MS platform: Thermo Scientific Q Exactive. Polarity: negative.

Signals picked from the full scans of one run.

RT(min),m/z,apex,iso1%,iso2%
12.30,211.072,1.1e5,-,-
12.31,131.044,8.1e5,-,-
12.31,223.055,8.2e5,-,-
12.31,431.180,2.8e5,-,-
12.31,373.163,2.0e5,-,-
12.31,180.060,1.3e5,-,-
12.31,91.058,1.3e5,-,-
12.32,74.999,8.1e5,-,-
12.32,92.062,4.7e5,-,-
12.32,87.027,4.3e5,-,-
12.32,74.044,2.6e5,-,-
12.32,223.155,2.5e5,-,-
12.32,118.081,2.0e5,-,-
12.32,123.091,1.9e5,-,-
12.32,167.135,1.6e5,-,-
12.32,105.072,1.6e5,-,-
12.32,248.195,1.4e5,-,-
12.32,149.112,1.2e5,-,-
12.32,73.020,6.0e5,-,-
12.32,119.976,5.5e5,-,-
12.32,86.051,1.1e5,-,-
12.33,104.034,6.6e5,-,-
12.33,153.059,1.9e5,-,-
12.33,245.216,3.4e5,-,-
12.34,376.066,1.9e5,-,-
12.34,134.036,1.1e5,-,-
12.34,245.220,4.4e5,-,-
12.34,161.045,1.4e5,-,-
12.35,92.006,4.7e5,-,-
12.35,117.033,2.2e5,-,-
12.35,121.032,1.2e5,-,-
12.35,74.999,6.9e5,-,-
12.35,228.081,4.3e5,-,-
12.35,414.164,2.1e5,-,-
12.36,74.003,2.6e5,-,-
12.36,197.040,1.2e5,-,-
12.36,137.027,1.2e5,-,-
12.37,92.063,3.9e5,-,-
12.37,565.228,2.3e5,-,-
12.37,74.044,2.2e5,-,-
12.37,223.159,2.0e5,-,-
12.37,118.083,1.8e5,-,-
12.37,105.073,1.5e5,-,-
12.37,248.199,1.1e5,-,-
12.38,135.045,2.5e5,-,-
12.38,73.029,3.6e5,-,-
12.38,166.965,1.3e5,-,-
12.39,125.018,4.7e5,-,-
12.39,221.161,4.2e5,-,-
12.39,245.223,2.5e5,-,-
12.39,94.980,6.4e5,-,-
12.39,183.060,3.2e5,-,-
12.40,74.999,6.9e5,-,-
12.40,186.076,1.3e5,-,-
12.40,146.017,3.5e5,-,-
12.41,227.086,2.3e5,-,-
12.42,362.102,3.2e5,-,-
12.43,125.018,4.1e5,-,-
12.44,152.986,5.6e5,-,-
12.44,114.056,3.4e5,-,-
12.44,307.112,2.7e5,-,-
12.45,73.029,4.4e5,-,-
12.45,156.030,2.3e5,-,-
12.45,119.035,1.9e5,-,-
12.45,222.945,1.6e5,-,-
12.45,167.136,1.1e5,-,-
12.46,134.047,3.9e5,6,-
12.46,112.040,2.8e5,-,-
12.46,116.972,2.0e5,-,-
12.46,147.030,1.4e5,-,-
12.47,198.061,4.1e5,20,-
12.47,200.068,2.2e5,-,-
12.47,254.981,1.1e5,-,-
12.47,166.996,2.2e5,-,-
12.48,196.054,1.5e5,-,-
12.49,212.068,7.7e5,-,-
12.49,125.018,4.7e5,-,-
12.49,114.056,3.2e5,-,-
12.49,98.007,2.4e5,-,-
12.50,184.997,4.6e5,-,-
12.50,393.133,3.8e5,18,-
12.50,396.144,2.8e5,-,-
12.50,220.950,2.7e5,-,-
12.50,220.028,1.7e5,-,-
12.50,92.007,1.7e5,-,-
12.50,244.978,1.6e5,-,-
12.51,398.151,2.1e5,-,-
12.51,221.154,2.1e5,-,-
12.51,307.093,1.7e5,-,-
12.51,395.140,1.5e5,-,-
12.51,294.029,1.2e5,-,-
12.51,74.999,3.5e5,-,-
12.52,145.069,2.1e5,-,-
12.54,292.080,2.6e5,-,-
12.54,353.079,1.7e5,-,-
12.54,336.060,1.5e5,-,-
12.55,92.928,1.1e5,-,-
12.55,145.070,2.9e5,-,-
12.56,134.047,3.4e5,-,-
12.57,221.155,1.1e5,-,-
